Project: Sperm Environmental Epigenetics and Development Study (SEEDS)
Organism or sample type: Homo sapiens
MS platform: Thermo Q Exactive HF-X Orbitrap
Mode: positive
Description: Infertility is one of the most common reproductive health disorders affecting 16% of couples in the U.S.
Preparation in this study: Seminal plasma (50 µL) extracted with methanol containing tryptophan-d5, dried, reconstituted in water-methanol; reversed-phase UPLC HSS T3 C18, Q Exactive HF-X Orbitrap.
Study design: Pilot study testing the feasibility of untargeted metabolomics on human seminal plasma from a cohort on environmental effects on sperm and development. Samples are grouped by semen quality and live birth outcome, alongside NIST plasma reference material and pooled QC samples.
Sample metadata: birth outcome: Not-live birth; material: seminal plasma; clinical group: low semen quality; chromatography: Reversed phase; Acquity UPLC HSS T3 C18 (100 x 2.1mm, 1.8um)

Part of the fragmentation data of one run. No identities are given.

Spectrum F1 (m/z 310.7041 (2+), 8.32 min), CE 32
- INTERMEDIATE (8-33%): 83.582,153.552,220.886
- DOMINANT (33-100%): 84.082,176.988,208.883,218.868,236.876,263.900,264.876,282.890,284.882,296.921,310.706

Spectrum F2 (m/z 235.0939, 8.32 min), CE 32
- INTERMEDIATE (8-33%): 52.996,188.970,189.046,193.002,207.056,220.985
- DOMINANT (33-100%): 235.092

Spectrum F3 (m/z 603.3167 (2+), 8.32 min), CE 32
- INTERMEDIATE (8-33%): 84.081,120.081,129.102,130.051,147.076,594.559,594.795,599.314,744.326
- DOMINANT (33-100%): 84.045,86.096,110.072,598.814,599.062

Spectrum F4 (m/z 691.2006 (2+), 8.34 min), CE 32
- MINOR (0-8%): 99.600,101.070,110.071,120.080,129.102,747.315,1341.434
- INTERMEDIATE (8-33%): 1359.424,1360.408
- DOMINANT (33-100%): 691.201

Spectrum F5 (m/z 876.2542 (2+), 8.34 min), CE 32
- MINOR (0-8%): 129.103,129.128,159.047,168.068,219.047,219.087,219.172,1711.517,1712.503,1713.456
- INTERMEDIATE (8-33%): 1729.463,1730.481,1731.491
- DOMINANT (33-100%): 876.247

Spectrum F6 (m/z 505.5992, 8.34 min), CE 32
- DOMINANT (33-100%): 84.080,86.096,129.100,290.029

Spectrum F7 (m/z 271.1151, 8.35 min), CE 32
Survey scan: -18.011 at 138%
- INTERMEDIATE (8-33%): 131.084,183.113
- DOMINANT (33-100%): 84.959,95.085,129.070,145.100,171.116,200.918,211.148,225.163,228.913,253.159,256.906,257.035

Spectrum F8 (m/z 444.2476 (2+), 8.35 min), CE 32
- INTERMEDIATE (8-33%): 70.065,81.070,112.112,129.102,347.092,413.125,428.134,435.820
- DOMINANT (33-100%): 84.081,329.079,412.119,430.129,435.326,444.251

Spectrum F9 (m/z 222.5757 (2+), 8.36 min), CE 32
- MINOR (0-8%): 84.045,207.032,209.012
- INTERMEDIATE (8-33%): 227.022
- DOMINANT (33-100%): 225.043

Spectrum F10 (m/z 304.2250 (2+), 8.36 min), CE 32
- INTERMEDIATE (8-33%): 66.163,70.434,84.081,91.054,114.870,215.127,266.508,273.223,542.592
- DOMINANT (33-100%): 112.112,129.140,202.875,218.868,220.884

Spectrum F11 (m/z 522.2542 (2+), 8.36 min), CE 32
- INTERMEDIATE (8-33%): 201.123,211.108,229.118,239.102,240.136,433.202,662.310,761.383
- DOMINANT (33-100%): 212.140,256.129,284.123,532.273,661.316,760.382

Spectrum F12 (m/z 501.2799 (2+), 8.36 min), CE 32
- INTERMEDIATE (8-33%): 110.072,112.113,129.137,130.051,184.090,189.126,213.162,268.084,605.275,700.351,813.453,911.230
- DOMINANT (33-100%): 72.081,86.097

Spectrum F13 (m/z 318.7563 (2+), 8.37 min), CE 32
- INTERMEDIATE (8-33%): 58.066,84.081,112.112,202.874,281.715,304.942,310.745,322.953,508.374
- DOMINANT (33-100%): 85.028,218.868,220.883,310.243,318.756

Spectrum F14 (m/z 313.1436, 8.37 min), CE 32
- MINOR (0-8%): 73.046,95.085,168.129,181.083,265.021,266.998,300.065
- INTERMEDIATE (8-33%): 91.054,149.024,281.052,283.031,297.045
- DOMINANT (33-100%): 299.062

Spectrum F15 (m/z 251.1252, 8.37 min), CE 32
- MINOR (0-8%): 84.960,93.948,192.966,202.986,204.964,222.977
- INTERMEDIATE (8-33%): 98.984,174.954,218.980,220.998
- DOMINANT (33-100%): 188.969,206.980,236.992,251.129

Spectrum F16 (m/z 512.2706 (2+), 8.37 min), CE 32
- INTERMEDIATE (8-33%): 182.358,216.196,240.134,551.351,712.402
- DOMINANT (33-100%): 72.081,86.096,110.071,159.076,185.164,512.267,811.380

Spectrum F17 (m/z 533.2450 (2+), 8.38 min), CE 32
- MINOR (0-8%): 84.080,195.088
- INTERMEDIATE (8-33%): 84.044,102.055,110.071,120.081,446.728,533.250,620.792,685.329,685.818
- DOMINANT (33-100%): 86.096,511.250,511.750

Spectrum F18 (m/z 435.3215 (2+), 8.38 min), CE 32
- MINOR (0-8%): 86.096,108.080,108.813,112.112,223.142,372.250,391.282,417.287,426.315
- INTERMEDIATE (8-33%): 84.081,192.138,237.160,306.207
- DOMINANT (33-100%): 390.264

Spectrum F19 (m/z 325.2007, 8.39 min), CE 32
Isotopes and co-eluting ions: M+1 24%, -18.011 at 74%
- DOMINANT (33-100%): 58.065,84.081,112.112,202.872,218.866,220.882,271.169,287.717,288.721,289.181,290.963,308.968,316.240,317.250

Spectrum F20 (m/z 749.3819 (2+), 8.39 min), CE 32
- MINOR (0-8%): 159.047
- INTERMEDIATE (8-33%): 120.081,129.102,130.050,136.076,147.077,161.093,542.805,713.364,744.872,745.128,745.380
- DOMINANT (33-100%): 110.071,749.372

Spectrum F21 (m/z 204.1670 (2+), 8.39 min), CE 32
- INTERMEDIATE (8-33%): 84.959,112.112,126.055,143.973,158.118,172.986,175.962,189.977,195.162
- DOMINANT (33-100%): 113.115,129.138,130.142,181.165,190.996

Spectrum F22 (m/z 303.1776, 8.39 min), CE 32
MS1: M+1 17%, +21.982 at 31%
- MINOR (0-8%): 97.065,242.921,260.928,270.917
- INTERMEDIATE (8-33%): 274.851,288.927
- DOMINANT (33-100%): 303.182

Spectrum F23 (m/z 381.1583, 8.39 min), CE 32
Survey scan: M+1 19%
- INTERMEDIATE (8-33%): 301.119,345.137,363.147
- DOMINANT (33-100%): 381.159

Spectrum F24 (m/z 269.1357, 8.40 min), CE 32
- MINOR (0-8%): 84.082,84.960,93.071,109.885,112.112,139.073,223.046,251.164,260.713
- INTERMEDIATE (8-33%): 194.117,237.121
- DOMINANT (33-100%): 269.138

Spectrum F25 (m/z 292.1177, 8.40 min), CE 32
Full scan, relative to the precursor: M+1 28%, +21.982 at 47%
- MINOR (0-8%): 55.934
- INTERMEDIATE (8-33%): 162.868,186.090,216.102,219.869,220.884,259.777,263.903
- DOMINANT (33-100%): 246.113,261.888,277.922

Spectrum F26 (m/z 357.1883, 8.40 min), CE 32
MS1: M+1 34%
- MINOR (0-8%): 238.741,275.028
- INTERMEDIATE (8-33%): 137.151
- DOMINANT (33-100%): 357.192

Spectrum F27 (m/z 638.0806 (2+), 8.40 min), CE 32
- INTERMEDIATE (8-33%): 128.072,130.086,147.113,159.047,233.164,381.166,381.661,847.375,874.454,960.961
- DOMINANT (33-100%): 110.071,120.081,129.102,136.075

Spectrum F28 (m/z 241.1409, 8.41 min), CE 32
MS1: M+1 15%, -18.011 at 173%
- MINOR (0-8%): 55.935,196.922,203.935,209.157,210.988,211.029
- INTERMEDIATE (8-33%): 105.034,201.922,227.019,227.938,229.002
- DOMINANT (33-100%): 177.088,183.913,209.115

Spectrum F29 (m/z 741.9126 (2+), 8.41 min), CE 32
- MINOR (0-8%): 130.050,186.124,197.129,216.097,260.160,577.335,595.344,694.414,789.412,888.480
- INTERMEDIATE (8-33%): 147.077,240.134
- DOMINANT (33-100%): 129.102,741.915

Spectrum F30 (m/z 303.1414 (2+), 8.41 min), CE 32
- MINOR (0-8%): 64.806,64.813,110.070,257.692,274.850,280.697,288.924,526.296
- INTERMEDIATE (8-33%): 257.193,280.197,525.288,584.300
- DOMINANT (33-100%): 303.137,583.294

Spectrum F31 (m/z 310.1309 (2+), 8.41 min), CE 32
- MINOR (0-8%): 69.096,184.502,246.863,264.870,399.901,479.660
- INTERMEDIATE (8-33%): 263.906,281.917,296.915,302.801,539.279,598.275
- DOMINANT (33-100%): 310.134,597.274

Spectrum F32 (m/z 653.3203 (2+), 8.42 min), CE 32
- INTERMEDIATE (8-33%): 102.055,120.081,159.049,287.086,315.081,653.330,666.322,765.382
- DOMINANT (33-100%): 110.072,129.102,136.076,243.099,271.093,384.179

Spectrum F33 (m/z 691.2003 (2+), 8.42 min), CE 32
- MINOR (0-8%): 95.398,110.071,129.102,207.742,216.293,302.833,636.110,1341.387
- INTERMEDIATE (8-33%): 1359.424,1360.422
- DOMINANT (33-100%): 691.201

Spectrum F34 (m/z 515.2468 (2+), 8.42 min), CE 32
- INTERMEDIATE (8-33%): 110.071,215.138,398.197,399.202,497.266,648.295
- DOMINANT (33-100%): 72.081,84.044,84.081,86.096,129.102,532.268,647.296,746.360

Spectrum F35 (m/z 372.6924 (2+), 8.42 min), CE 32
- INTERMEDIATE (8-33%): 55.162,80.808
- DOMINANT (33-100%): 76.096,86.096,100.030,113.963,159.934,200.461,200.841,259.145,378.713

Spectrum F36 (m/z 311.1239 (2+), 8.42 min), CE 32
- MINOR (0-8%): 84.081,107.050,112.111,188.072,189.041,207.052,208.883,233.069,264.874,277.095,600.260
- INTERMEDIATE (8-33%): 296.911,599.263
- DOMINANT (33-100%): 311.124

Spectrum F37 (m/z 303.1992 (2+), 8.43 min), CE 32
- MINOR (0-8%): 64.813,257.690,280.698,288.926,526.285
- INTERMEDIATE (8-33%): 257.194,280.196,525.289,584.297
- DOMINANT (33-100%): 583.294

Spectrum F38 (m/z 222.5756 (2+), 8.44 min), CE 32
- MINOR (0-8%): 207.032,209.011
- INTERMEDIATE (8-33%): 227.022
- DOMINANT (33-100%): 225.043

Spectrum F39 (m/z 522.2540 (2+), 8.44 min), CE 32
- MINOR (0-8%): 212.102,472.538,639.773
- INTERMEDIATE (8-33%): 83.060,86.096,101.071,269.161,515.908,516.900,522.249
- DOMINANT (33-100%): 84.044,110.071,516.237,516.567

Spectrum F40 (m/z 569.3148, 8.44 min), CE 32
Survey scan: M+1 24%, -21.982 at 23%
- MINOR (0-8%): 86.097
- DOMINANT (33-100%): 569.315

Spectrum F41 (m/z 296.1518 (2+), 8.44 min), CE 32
- MINOR (0-8%): 63.253,84.080,281.053,281.910,283.030
- INTERMEDIATE (8-33%): 299.061,570.317
- DOMINANT (33-100%): 296.152,569.315

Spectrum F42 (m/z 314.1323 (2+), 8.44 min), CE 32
- MINOR (0-8%): 50.119
- INTERMEDIATE (8-33%): 91.055,282.047,301.062,314.133,537.451,543.047,605.271
- DOMINANT (33-100%): 300.062

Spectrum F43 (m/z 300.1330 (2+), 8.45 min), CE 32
- INTERMEDIATE (8-33%): 54.001,137.036,148.328,161.067,249.123,255.866,302.801,450.412
- DOMINANT (33-100%): 141.092,211.134,282.055,300.135,302.062

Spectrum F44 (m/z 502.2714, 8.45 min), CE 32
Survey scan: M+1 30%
- INTERMEDIATE (8-33%): 84.081,246.103
- DOMINANT (33-100%): 72.081,84.045,86.097,110.072,240.101

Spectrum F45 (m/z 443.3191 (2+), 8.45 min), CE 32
- INTERMEDIATE (8-33%): 72.081,84.045,84.081,102.055,110.071,112.112,381.671,434.314,434.811,437.710,438.218,487.250
- DOMINANT (33-100%): 86.097,381.170

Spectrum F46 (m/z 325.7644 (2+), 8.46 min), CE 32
- MINOR (0-8%): 110.071,593.460
- INTERMEDIATE (8-33%): 58.066,72.081,84.081,112.113,279.716,288.723,289.231,317.753,381.171,522.390
- DOMINANT (33-100%): 317.249,325.765

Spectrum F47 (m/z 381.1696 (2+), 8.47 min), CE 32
- MINOR (0-8%): 224.605,267.615,282.120,533.222
- INTERMEDIATE (8-33%): 195.088,238.604,309.659,323.657
- DOMINANT (33-100%): 86.097,110.071,196.096,210.093,267.115,381.170

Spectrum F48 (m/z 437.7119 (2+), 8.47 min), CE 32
- MINOR (0-8%): 323.656
- INTERMEDIATE (8-33%): 195.088,196.096,210.093,238.604,267.114,309.659,381.671,423.714,437.711,761.333
- DOMINANT (33-100%): 86.096,110.071,381.170

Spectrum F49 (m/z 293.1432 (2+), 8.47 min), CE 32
- MINOR (0-8%): 114.375,145.018,188.095,196.092,218.097,220.879,233.071,249.118,302.785,569.310
- INTERMEDIATE (8-33%): 271.130
- DOMINANT (33-100%): 293.143

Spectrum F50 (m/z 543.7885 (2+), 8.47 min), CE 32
- INTERMEDIATE (8-33%): 195.088,267.115,381.671,423.714,438.214,487.747,761.334,874.419,973.492
- DOMINANT (33-100%): 86.097,110.072,381.170,437.712,487.246

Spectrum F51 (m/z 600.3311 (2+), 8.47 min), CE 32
- INTERMEDIATE (8-33%): 195.087,381.671,423.715,438.215,487.749,543.790,761.330,874.422,973.484
- DOMINANT (33-100%): 86.097,110.071,381.170,437.712,487.246

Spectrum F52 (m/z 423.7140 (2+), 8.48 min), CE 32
- INTERMEDIATE (8-33%): 195.087,201.123,210.093,238.604,246.100,309.659,323.655
- DOMINANT (33-100%): 86.097,110.072,196.096,267.115,381.170,381.671,423.715

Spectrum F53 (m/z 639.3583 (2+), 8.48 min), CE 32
- MINOR (0-8%): 102.055,315.168,777.377,915.544
- INTERMEDIATE (8-33%): 101.071,120.081,129.102,199.181,204.133,363.172,846.895
- DOMINANT (33-100%): 110.071,207.113,639.359

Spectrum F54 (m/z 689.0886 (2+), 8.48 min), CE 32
- INTERMEDIATE (8-33%): 120.081,129.103,195.087,221.103,234.099,269.161,282.122,381.166,381.678,437.716,487.249,618.324
- DOMINANT (33-100%): 110.072,646.307

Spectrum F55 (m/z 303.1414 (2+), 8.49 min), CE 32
- DOMINANT (33-100%): 68.627,113.950,124.180,198.742,200.877,235.320,250.031

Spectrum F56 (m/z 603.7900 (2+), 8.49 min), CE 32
- INTERMEDIATE (8-33%): 84.044,102.055,215.139,243.134,269.161,381.170,718.830,774.354,782.865,783.361,847.373,847.903
- DOMINANT (33-100%): 86.096,110.072

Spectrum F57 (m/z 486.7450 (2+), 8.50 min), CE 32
- INTERMEDIATE (8-33%): 195.088,196.095,210.093,238.605,267.115,423.715,437.712,438.214,761.335
- DOMINANT (33-100%): 72.081,86.097,110.071,381.170,381.672

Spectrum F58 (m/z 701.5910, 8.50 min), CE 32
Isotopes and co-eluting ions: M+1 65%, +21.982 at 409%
- INTERMEDIATE (8-33%): 72.081,216.216
- DOMINANT (33-100%): 70.065,84.044,86.096,110.072,136.076

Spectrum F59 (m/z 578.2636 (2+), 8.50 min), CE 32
- INTERMEDIATE (8-33%): 84.044,102.055,196.096,267.114,269.161,423.714,543.789,761.332,846.882
- DOMINANT (33-100%): 86.096,110.071,381.170,437.712,487.246

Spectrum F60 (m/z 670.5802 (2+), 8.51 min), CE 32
- INTERMEDIATE (8-33%): 138.258,147.624,233.165,302.796,876.452
- DOMINANT (33-100%): 110.071,120.081,129.103,136.075,159.047,177.058,261.060
